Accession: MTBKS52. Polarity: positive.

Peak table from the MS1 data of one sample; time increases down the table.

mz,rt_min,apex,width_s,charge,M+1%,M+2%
241.881,13.29,2.7e1,20,-,-,-
223.987,13.30,3.2e1,5,-,-,-
243.882,13.30,2.7e1,8,-,-,-
158.967,13.31,3.4e1,7,-,-,-
145.959,13.31,2.7e1,8,-,-,-
709.418,13.31,1.4e1,4,-,-,-
101.077,13.33,1.9e1,14,-,-,-
113.021,13.34,3.2e1,14,-,-,-
261.218,13.35,6.2e1,4,-,-,-
184.985,13.35,6.1e1,5,-,-,-
137.968,13.35,2.0e1,2,-,-,-
335.243,13.36,3.6e1,4,-,-,-
140.999,13.37,3.6e1,15,-,-,-
112.523,13.37,2.8e1,18,-,-,-
779.401,13.39,1.7e1,4,-,-,-
143.966,13.42,4.4e1,11,-,-,-
319.283,13.42,1.8e1,3,-,-,-
110.023,13.44,3.7e1,60,-,-,-
466.238,13.44,3.5e1,3,-,-,-
165.986,13.45,2.7e1,5,-,-,-
376.307,13.45,1.5e1,4,-,-,-
143.961,13.45,4.2e1,11,-,-,-
524.336,13.46,4.8e1,5,-,-,-
291.599,13.46,2.5e1,4,-,-,-
531.245,13.47,6.1e1,7,-,-,-
182.965,13.47,5.1e1,13,-,-,-
510.254,13.48,4.1e1,10,-,-,-
158.965,13.48,2.8e1,15,-,-,-
525.352,13.48,1.7e1,4,-,-,-
580.168,13.49,2.3e1,3,-,-,-
1047.372,13.49,2.0e1,4,-,-,-
524.212,13.50,2.0e1,6,-,-,-
145.960,13.50,2.0e1,13,-,-,-
304.963,13.50,3.2e1,7,-,-,-
524.204,13.50,1.8e1,5,-,-,-
506.232,13.51,6.2e1,3,-,-,-
184.989,13.51,5.4e1,9,-,-,-
893.424,13.51,4.4e1,7,-,-,-
474.242,13.51,3.7e1,5,-,-,-
511.199,13.51,3.7e1,7,2,46,-
300.967,13.51,3.7e1,7,-,-,-
987.441,13.51,3.3e1,5,-,-,-
223.988,13.51,3.0e1,4,-,-,-
542.153,13.51,2.2e1,6,-,-,-
270.089,13.52,8.5e1,8,-,-,-
966.456,13.52,5.4e1,5,-,-,-
271.089,13.52,3.8e1,11,-,-,-
711.155,13.52,3.0e1,4,-,-,-
992.479,13.52,2.6e1,7,-,-,-
947.440,13.52,1.8e1,5,-,-,-
302.966,13.53,6.8e1,13,-,-,-
537.160,13.53,6.3e1,3,-,-,-
531.237,13.53,5.3e1,5,-,-,-
639.088,13.53,2.8e1,5,-,-,-
464.190,13.53,2.2e1,5,-,-,-
1022.368,13.53,1.9e1,4,-,-,-
1013.439,13.53,1.6e1,4,-,-,-
269.085,13.54,1.7e1,5,-,-,-
336.315,13.55,9.2e1,4,-,-,-
290.600,13.55,6.4e1,10,-,-,-
579.157,13.55,2.2e1,7,-,-,-
541.153,13.56,6.3e1,9,-,-,-
633.372,13.56,4.3e1,3,-,-,-
578.164,13.56,4.2e1,5,-,-,-
529.353,13.56,4.1e1,6,-,-,-
1019.367,13.56,2.1e1,4,-,-,-
599.366,13.56,3.5e1,3,-,-,-
101.074,13.56,1.6e1,6,-,-,-
530.358,13.57,2.3e1,5,-,-,-
241.885,13.59,1.9e1,6,-,-,-
464.183,13.59,1.8e1,7,-,-,-
270.086,13.60,5.6e1,5,-,-,-
113.018,13.60,2.7e1,7,-,-,-
101.514,13.60,1.6e1,5,-,-,-
141.000,13.62,3.9e1,10,-,-,-
290.599,13.63,2.8e1,3,-,-,-
142.991,13.63,1.9e1,12,-,-,-
137.966,13.63,1.7e1,8,-,-,-
156.987,13.63,1.5e1,7,-,-,-
143.962,13.64,5.5e1,10,-,-,-
100.018,13.64,1.7e1,15,-,-,-
639.097,13.64,1.6e1,6,-,-,-
313.897,13.65,1.7e1,7,-,-,-
599.381,13.66,2.8e1,3,-,-,-
337.265,13.67,4.1e1,5,-,-,-
537.150,13.67,2.4e1,4,-,-,-
599.356,13.68,3.4e1,4,-,-,-
633.371,13.68,2.9e1,3,-,-,-
223.984,13.69,3.3e1,6,-,-,-
617.374,13.69,2.3e1,4,-,-,-
673.378,13.69,1.6e1,3,-,-,-
615.360,13.69,1.5e1,3,-,-,-
113.970,13.70,2.9e1,18,-,-,-
241.880,13.70,2.7e1,7,-,-,-
113.021,13.71,3.0e1,23,-,-,-
115.968,13.71,2.6e1,18,-,-,-
333.125,13.72,7.2e1,5,-,-,-
335.118,13.72,2.9e1,3,-,-,-
243.882,13.72,2.7e1,9,-,-,-
101.075,13.72,2.1e1,5,-,-,-
331.121,13.72,1.9e1,3,-,-,-
319.287,13.73,3.5e1,3,-,-,-
145.958,13.73,2.6e1,5,-,-,-
245.874,13.73,1.6e1,4,-,-,-
376.301,13.74,3.8e1,6,-,-,-
143.965,13.75,5.4e1,8,-,-,-
139.991,13.76,9.1e1,43,-,-,-
747.381,13.77,3.6e1,7,-,-,-
319.290,13.77,3.5e1,3,-,-,-
186.982,13.77,3.5e1,7,-,-,-
742.422,13.77,2.1e1,4,-,-,-
747.366,13.78,4.1e1,5,-,-,-
563.361,13.78,3.4e1,2,-,-,-
633.362,13.78,2.3e1,3,-,-,-
335.245,13.78,1.9e1,4,-,-,-
311.248,13.79,5.2e1,6,-,-,-
138.981,13.79,1.9e1,3,-,-,-
141.001,13.80,4.3e1,3,-,-,-
141.962,13.80,4.1e1,8,-,-,-
156.990,13.80,2.0e1,5,-,-,-
113.970,13.81,2.6e1,4,-,-,-
158.968,13.81,2.4e1,4,-,-,-
263.234,13.82,2.4e1,3,-,-,-
286.902,13.82,1.4e1,6,-,-,-
165.991,13.83,2.3e1,12,-,-,-
143.962,13.84,6.0e1,12,-,-,-
313.891,13.84,2.3e1,8,-,-,-
140.959,13.84,1.6e1,8,-,-,-
142.997,13.85,2.0e1,5,-,-,-
563.360,13.85,1.9e1,4,-,-,-
145.962,13.86,2.3e1,4,-,-,-
429.296,13.86,1.8e1,4,-,-,-
158.965,13.87,2.2e1,3,-,-,-
141.989,13.89,3.9e1,6,-,-,-
243.881,13.92,4.4e1,12,-,-,-
101.078,13.92,2.0e1,7,-,-,-
113.019,13.94,2.7e1,5,-,-,-
141.972,13.95,7.5e1,8,-,-,-
241.879,13.95,2.4e1,5,-,-,-
113.969,13.96,3.3e1,19,-,-,-
139.991,13.98,9.2e1,34,-,-,-
100.514,13.98,6.0e1,112,-,-,-
154.974,13.98,2.4e1,4,-,-,-
533.399,13.98,2.2e1,5,-,-,-
186.979,13.99,4.3e1,4,-,-,-
617.382,14.00,8.6e1,3,-,-,-
182.966,14.00,5.9e1,21,-,-,-
573.357,14.00,1.8e1,3,-,-,-
597.355,14.00,1.5e1,4,-,-,-
599.364,14.00,9.2e1,4,-,-,-
633.365,14.00,6.5e1,4,-,-,-
615.372,14.00,5.0e1,5,-,-,-
140.999,14.00,4.5e1,13,-,-,-
550.357,14.00,3.6e1,6,-,-,-
317.198,14.00,2.7e1,4,-,-,-
158.970,14.00,2.3e1,8,-,-,-
241.883,14.03,2.7e1,6,-,-,-
145.954,14.03,2.6e1,4,-,-,-
111.525,14.04,6.0e1,58,-,-,-
313.905,14.04,2.0e1,4,-,-,-
243.882,14.05,3.4e1,5,-,-,-
113.021,14.05,3.1e1,15,-,-,-
186.986,14.05,3.3e1,5,-,-,-
137.967,14.06,1.5e1,3,-,-,-
184.986,14.07,8.3e1,36,-,-,-
263.230,14.07,8.1e1,4,-,-,-
245.215,14.07,2.2e1,4,-,-,-
337.261,14.08,6.4e1,4,-,-,-
142.995,14.08,1.7e1,4,-,-,-
223.987,14.11,4.8e1,24,-,-,-
243.886,14.11,2.8e1,5,-,-,-
100.017,14.11,2.1e1,2,-,-,-
101.076,14.11,3.3e1,9,-,-,-
599.375,14.13,5.4e1,7,-,-,-
725.556,14.13,3.1e1,3,-,-,-
137.966,14.13,1.4e1,4,-,-,-
332.133,14.14,7.2e1,4,-,-,-
223.986,14.14,3.5e1,6,-,-,-
109.109,14.14,2.4e1,4,-,-,-
951.459,14.14,1.8e1,5,-,-,-
137.137,14.15,2.0e1,4,-,-,-
611.331,14.16,4.6e1,4,-,-,-
223.166,14.16,3.4e1,2,-,-,-
123.119,14.16,3.2e1,4,-,-,-
243.878,14.16,3.1e1,6,-,-,-
141.960,14.16,2.9e1,9,-,-,-
435.055,14.16,2.5e1,4,-,-,-
948.466,14.16,2.0e1,6,-,-,-
537.154,14.16,5.7e1,5,-,-,-
111.527,14.18,4.5e1,5,-,-,-
1046.531,14.18,3.5e1,3,-,-,-
143.966,14.19,3.4e1,10,-,-,-
736.721,14.20,2.4e1,2,-,-,-
765.331,14.21,8.8e1,4,1,56,-
726.348,14.21,4.5e1,4,-,-,-
867.248,14.21,4.4e1,8,-,-,-
701.318,14.21,3.6e1,5,-,-,-
1451.739,14.21,3.6e1,4,-,-,-
715.433,14.21,3.2e1,6,-,-,-
186.978,14.21,2.5e1,4,-,-,-
759.469,14.21,2.5e1,5,-,-,-
770.478,14.21,1.9e1,5,-,-,-
847.243,14.21,1.7e1,3,-,-,-
383.178,14.22,7.9e1,5,-,-,-
1450.760,14.22,7.1e1,4,-,-,-
269.078,14.22,5.9e1,4,-,-,-
1450.281,14.22,5.8e1,2,-,-,-
487.319,14.22,5.7e1,6,-,-,-
1093.556,14.22,5.4e1,6,2,115,-
1438.819,14.22,4.5e1,6,-,-,-
760.319,14.22,4.3e1,4,-,-,-
799.469,14.22,4.2e1,6,-,-,-
489.323,14.22,4.0e1,7,-,-,-
1439.851,14.22,3.4e1,2,-,-,-
661.293,14.22,3.2e1,3,-,-,-
716.406,14.22,2.9e1,4,-,-,-
569.290,14.22,2.6e1,3,-,-,-
720.406,14.22,2.5e1,4,-,-,-
382.678,14.22,2.5e1,5,-,-,-
726.832,14.22,2.2e1,4,-,-,-
833.242,14.22,2.2e1,3,-,-,-
832.237,14.22,2.1e1,3,-,-,-
810.343,14.22,1.9e1,5,-,-,-
1364.621,14.22,1.8e1,3,-,-,-
764.333,14.22,8.2e1,5,-,-,-
691.353,14.22,7.1e1,4,-,-,-
534.370,14.22,6.3e1,4,-,-,-
425.268,14.22,6.0e1,5,-,-,-
649.354,14.22,5.3e1,6,-,-,-
805.319,14.22,2.4e1,5,-,-,-
690.380,14.22,1.8e1,5,-,-,-
761.332,14.23,3.1e1,5,1,55,-
407.265,14.23,2.7e1,4,-,-,-
770.315,14.23,2.2e1,7,-,-,-
179.144,14.23,2.1e1,3,-,-,-
1008.936,14.23,2.0e1,3,-,-,-
804.302,14.23,1.8e1,3,-,-,-
725.347,14.24,3.3e1,3,-,-,-
817.322,14.24,2.6e1,6,-,-,-
1019.381,14.25,3.3e1,4,-,-,-
270.594,14.25,2.9e1,7,-,-,-
618.386,14.26,5.6e1,4,-,-,-
182.964,14.26,4.5e1,4,-,-,-
624.288,14.27,7.9e1,8,2,82,-
744.460,14.27,7.1e1,4,-,-,-
1215.608,14.27,6.3e1,7,1,82,34
624.779,14.27,5.1e1,7,-,-,-
616.791,14.27,2.6e1,6,-,-,-
385.673,14.27,8.5e1,7,-,-,-
513.366,14.27,7.3e1,7,-,-,-
1247.544,14.27,6.6e1,6,-,-,-
1446.780,14.27,5.4e1,5,-,-,-
768.340,14.27,4.4e1,4,-,-,-
816.320,14.27,3.5e1,6,-,-,-
1254.519,14.27,2.4e1,6,-,-,-
452.388,14.27,1.7e1,5,-,-,-
815.329,14.28,8.7e1,5,-,-,-
561.301,14.28,8.1e1,4,-,-,-
1731.750,14.28,5.9e1,3,-,-,-
1733.764,14.28,5.3e1,6,1,47,42
356.276,14.28,3.4e1,3,-,-,-
1477.716,14.28,3.2e1,7,-,-,-
333.148,14.28,2.5e1,4,-,-,-
603.380,14.29,7.3e1,3,-,-,-
562.293,14.29,4.5e1,5,-,-,-
112.523,14.29,2.2e1,5,-,-,-
145.963,14.29,1.6e1,4,-,-,-
565.370,14.30,8.8e1,2,1,59,-
893.387,14.30,7.6e1,4,1,76,-
317.199,14.30,5.9e1,4,-,-,-
655.364,14.30,3.3e1,3,-,-,-
632.375,14.30,2.6e1,7,-,-,-
343.215,14.30,2.5e1,3,-,-,-
573.358,14.31,9.2e1,4,1,38,27
181.124,14.31,2.7e1,6,-,-,-
365.231,14.32,3.5e1,4,-,-,-
578.160,14.33,8.5e1,16,-,-,-
140.999,14.33,3.0e1,11,-,-,-
270.590,14.33,6.9e1,9,-,-,-
1024.387,14.33,4.5e1,3,-,-,-
291.599,14.33,4.5e1,11,-,-,-
1559.503,14.33,1.5e1,6,-,-,-
484.249,14.34,4.7e1,8,-,-,-
182.966,14.34,4.6e1,10,-,-,-
510.192,14.34,3.8e1,4,-,-,-
304.962,14.34,2.4e1,4,-,-,-
1123.289,14.34,2.3e1,5,-,-,-
1501.563,14.34,2.0e1,8,-,-,-
782.254,14.34,1.5e1,6,-,-,-
182.962,14.35,5.0e1,4,-,-,-
579.172,14.35,4.3e1,7,-,-,-
272.080,14.35,2.9e1,5,-,-,-
501.197,14.35,2.7e1,2,-,-,-
949.453,14.35,2.3e1,8,-,-,-
1043.377,14.35,2.3e1,6,-,-,-
493.187,14.36,3.5e1,7,-,-,-
1025.371,14.36,3.2e1,3,-,-,-
781.269,14.36,3.1e1,7,2,58,-
223.985,14.36,3.1e1,7,-,-,-
538.657,14.36,2.5e1,10,-,-,-
145.959,14.36,2.0e1,4,-,-,-
512.195,14.37,7.6e1,11,-,-,-
269.088,14.37,6.8e1,12,2,30,-
1505.579,14.37,4.5e1,7,-,-,-
702.435,14.37,2.3e1,5,-,-,-
707.340,14.37,2.1e1,5,-,-,-
289.594,14.37,1.9e1,8,-,-,-
1122.278,14.37,1.5e1,3,-,-,-
502.691,14.38,5.3e1,7,-,-,-
1024.359,14.38,4.8e1,5,-,-,-
1018.361,14.38,3.0e1,4,-,-,-
745.402,14.38,2.7e1,3,-,-,-
113.971,14.38,2.5e1,13,-,-,-
509.706,14.38,1.7e1,5,-,-,-
241.877,14.38,1.6e1,9,-,-,-
1020.878,14.38,1.5e1,6,-,-,-
538.154,14.39,7.0e1,10,-,-,-
537.653,14.39,2.2e1,5,-,-,-
543.150,14.40,3.9e1,4,-,-,-
711.406,14.40,2.9e1,5,-,-,-
313.894,14.40,1.9e1,6,-,-,-
607.128,14.40,1.8e1,6,-,-,-
624.156,14.40,1.6e1,7,-,-,-
522.473,14.40,1.6e1,6,-,-,-
536.157,14.41,6.6e1,17,-,-,-
514.285,14.41,1.8e1,3,-,-,-
184.987,14.42,6.3e1,5,-,-,-
780.260,14.42,3.6e1,2,2,65,-
223.984,14.42,3.6e1,4,-,-,-
113.021,14.42,3.0e1,6,-,-,-
513.201,14.42,2.8e1,6,-,-,-
540.648,14.42,2.7e1,3,-,-,-
633.373,14.42,2.6e1,6,-,-,-
578.151,14.43,8.0e1,6,-,-,-
143.964,14.43,4.7e1,11,-,-,-
639.073,14.43,4.6e1,11,-,-,-
291.104,14.43,3.2e1,16,-,-,-
272.086,14.43,2.5e1,5,-,-,-
1506.587,14.43,1.5e1,3,-,-,-
599.360,14.44,3.8e1,3,-,-,-
468.255,14.44,3.1e1,8,-,-,-
779.266,14.44,2.3e1,3,-,-,-
318.555,14.44,1.5e1,9,-,-,-
711.118,14.44,1.4e1,5,-,-,-
600.376,14.45,2.9e1,14,-,-,-
243.879,14.45,2.9e1,11,-,-,-
268.590,14.45,1.8e1,4,-,-,-
1020.387,14.46,3.4e1,4,-,-,-
968.487,14.46,2.7e1,6,-,-,-
289.603,14.46,1.4e1,4,-,-,-
543.162,14.47,3.7e1,8,-,-,-
685.067,14.47,2.8e1,9,-,-,-
780.273,14.47,2.7e1,5,-,-,-
145.957,14.47,2.3e1,10,-,-,-
101.078,14.48,3.4e1,13,-,-,-
374.286,14.48,2.5e1,3,-,-,-
467.247,14.49,7.9e1,5,-,-,-
538.157,14.49,5.2e1,4,-,-,-
452.370,14.49,3.7e1,4,-,-,-
567.114,14.49,1.8e1,7,-,-,-
100.017,14.49,1.7e1,18,-,-,-
639.085,14.50,4.9e1,3,-,-,-
685.081,14.50,2.4e1,4,-,-,-
241.881,14.50,2.1e1,4,-,-,-
484.247,14.51,2.4e1,9,-,-,-
142.991,14.51,2.4e1,8,-,-,-
144.984,14.51,1.4e1,4,-,-,-
270.588,14.52,5.1e1,3,-,-,-
540.654,14.52,1.8e1,4,-,-,-
680.445,14.53,3.3e1,3,-,-,-
113.967,14.53,2.0e1,5,-,-,-
143.967,14.54,5.3e1,7,-,-,-
223.983,14.54,3.3e1,4,-,-,-
599.361,14.54,2.2e1,5,-,-,-
615.359,14.54,1.7e1,4,-,-,-
1025.387,14.55,2.0e1,7,-,-,-
561.384,14.55,1.9e1,6,-,-,-
110.023,14.55,3.0e1,24,-,-,-
705.407,14.55,2.8e1,9,1,54,-
284.906,14.55,1.8e1,7,-,-,-
510.484,14.55,1.6e1,4,-,-,-
578.154,14.56,4.8e1,6,-,-,-
529.352,14.56,1.7e1,4,-,-,-
141.965,14.57,4.4e1,9,-,-,-
988.467,14.57,2.6e1,3,-,-,-
537.651,14.57,1.6e1,3,-,-,-
165.995,14.58,2.0e1,5,-,-,-
186.977,14.59,4.1e1,11,-,-,-
508.455,14.59,2.0e1,4,-,-,-
715.152,14.59,1.5e1,3,-,-,-
143.963,14.60,4.9e1,7,-,-,-
112.524,14.60,2.6e1,4,-,-,-
467.245,14.61,7.1e1,8,-,-,-
687.069,14.61,2.2e1,5,-,-,-
1023.397,14.62,3.1e1,3,-,-,-
540.160,14.63,5.9e1,3,-,-,-
115.970,14.64,2.7e1,19,-,-,-
321.181,14.64,2.3e1,2,-,-,-
144.988,14.64,1.6e1,5,-,-,-
314.262,14.65,4.5e1,7,-,-,-
